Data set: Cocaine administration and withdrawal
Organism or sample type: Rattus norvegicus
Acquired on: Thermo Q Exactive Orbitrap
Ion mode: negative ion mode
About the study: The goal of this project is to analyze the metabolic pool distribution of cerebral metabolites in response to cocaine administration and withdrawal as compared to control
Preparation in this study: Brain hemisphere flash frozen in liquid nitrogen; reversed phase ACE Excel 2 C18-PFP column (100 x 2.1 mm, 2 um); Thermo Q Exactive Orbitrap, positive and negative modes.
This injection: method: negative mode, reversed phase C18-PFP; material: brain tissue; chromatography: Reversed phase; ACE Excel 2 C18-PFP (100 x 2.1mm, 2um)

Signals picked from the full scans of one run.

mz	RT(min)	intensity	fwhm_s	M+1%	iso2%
982.6	3.45	1.1e4	3	-	-
963.0	3.45	1.1e4	4	-	-
810.2	3.45	7.8e3	5	-	-
981.5	3.45	7.7e3	4	-	-
899.0	3.45	6.3e3	6	-	-
862.6	3.46	2.5e4	3	-	-
993.8	3.46	2.0e4	2	-	-
596.5	3.46	1.7e4	2	-	-
381.3	3.46	1.0e4	2	28	-
905.8	3.46	1.0e4	4	-	-
925.8	3.46	9.1e3	4	-	-
925.3	3.46	8.8e3	3	-	-
866.4	3.46	7.0e3	4	60	-
809.4	3.46	6.6e3	5	-	-
980.0	3.46	5.7e3	3	-	-
824.8	3.47	1.7e4	3	30	-
872.5	3.47	1.6e4	3	82	-
961.5	3.47	1.2e4	3	-	-
953.6	3.47	1.0e4	3	-	-
853.8	3.47	8.3e3	3	-	-
882.0	3.47	8.2e3	4	-	-
904.9	3.47	6.5e3	3	-	-
866.8	3.47	6.3e3	7	66	-
911.3	3.47	6.0e3	5	-	-
824.5	3.48	1.4e4	4	37	-
765.6	3.48	8.5e3	2	53	-
883.0	3.48	8.2e3	3	-	-
831.6	3.48	7.2e3	4	50	-
915.6	3.48	6.9e3	2	-	-
962.2	3.48	6.7e3	3	-	-
386.3	3.48	1.2e4	2	32	-
792.0	3.48	1.2e4	4	52	-
195.1	3.48	1.0e4	3	17	-
680.9	3.48	6.6e3	3	-	-
239.0	3.48	6.2e3	3	-	-
594.2	3.48	5.9e3	4	-	-
708.5	3.49	1.1e4	2	33	-
759.8	3.49	8.2e3	3	-	-
726.9	3.49	7.9e3	3	-	-
798.7	3.50	1.6e4	4	-	-
328.4	3.50	1.2e4	2	-	-
759.3	3.50	1.1e4	3	-	-
809.8	3.51	1.2e4	3	39	-
922.5	3.51	1.0e4	5	-	-
801.7	3.52	1.9e4	3	29	23
375.1	3.53	1.5e4	3	-	-
765.5	3.53	6.4e3	3	-	-
723.3	3.53	2.5e4	3	-	-
207.2	3.53	1.2e4	2	-	-
708.4	3.53	1.1e4	3	65	-
415.3	3.53	8.9e3	2	-	-
774.1	3.54	3.1e4	3	-	-
872.9	3.54	1.2e4	4	-	-
619.0	3.54	1.2e4	2	-	-
654.4	3.54	6.6e3	3	-	-
738.9	3.54	6.1e3	4	34	-
921.7	3.55	1.6e4	2	-	-
360.0	3.55	8.7e3	2	32	-
431.3	3.55	6.6e3	2	-	-
377.1	3.55	6.4e3	2	-	-
710.1	3.55	5.7e3	3	60	-
650.3	3.56	5.9e3	2	-	-
872.1	3.57	7.2e3	3	-	-
344.1	3.57	6.0e3	2	-	-
375.1	3.57	1.3e4	2	38	-
642.4	3.57	6.0e3	3	-	-
748.1	3.58	3.5e4	2	-	-
997.9	3.58	2.3e4	2	-	-
598.3	3.58	2.3e4	3	16	-
892.8	3.58	1.3e4	3	35	-
891.9	3.58	9.7e3	2	-	-
903.1	3.58	7.7e3	3	64	-
892.3	3.59	1.8e4	5	26	-
903.6	3.59	9.5e3	2	-	-
527.1	3.60	2.2e4	2	-	-
487.4	3.60	2.1e4	2	34	-
625.4	3.60	8.7e3	2	41	-
489.4	3.60	8.3e3	2	27	-
473.3	3.60	6.5e3	2	41	-
926.6	3.61	6.6e3	3	-	-
345.2	3.61	8.0e3	2	30	-
457.3	3.61	6.7e3	2	-	-
868.6	3.62	8.8e3	2	57	-
996.9	3.62	6.1e3	5	-	-
886.8	3.62	6.0e3	2	-	-
794.7	3.64	2.2e4	3	-	-
983.8	3.64	1.1e4	2	-	-
816.4	3.64	1.0e4	4	-	-
428.3	3.65	1.0e4	5	47	-
935.1	3.66	1.0e4	5	-	-
243.1	3.66	9.6e3	2	23	-
806.3	3.66	6.5e3	2	-	-
410.3	3.66	3.1e4	3	30	9
984.6	3.66	3.0e4	2	49	-
336.3	3.66	8.8e3	2	36	-
796.3	3.66	7.2e3	2	-	-
942.6	3.66	6.3e3	3	46	-
221.2	3.66	5.7e3	6	-	-
957.3	3.66	5.7e3	3	66	-
856.9	3.67	3.9e4	2	-	-
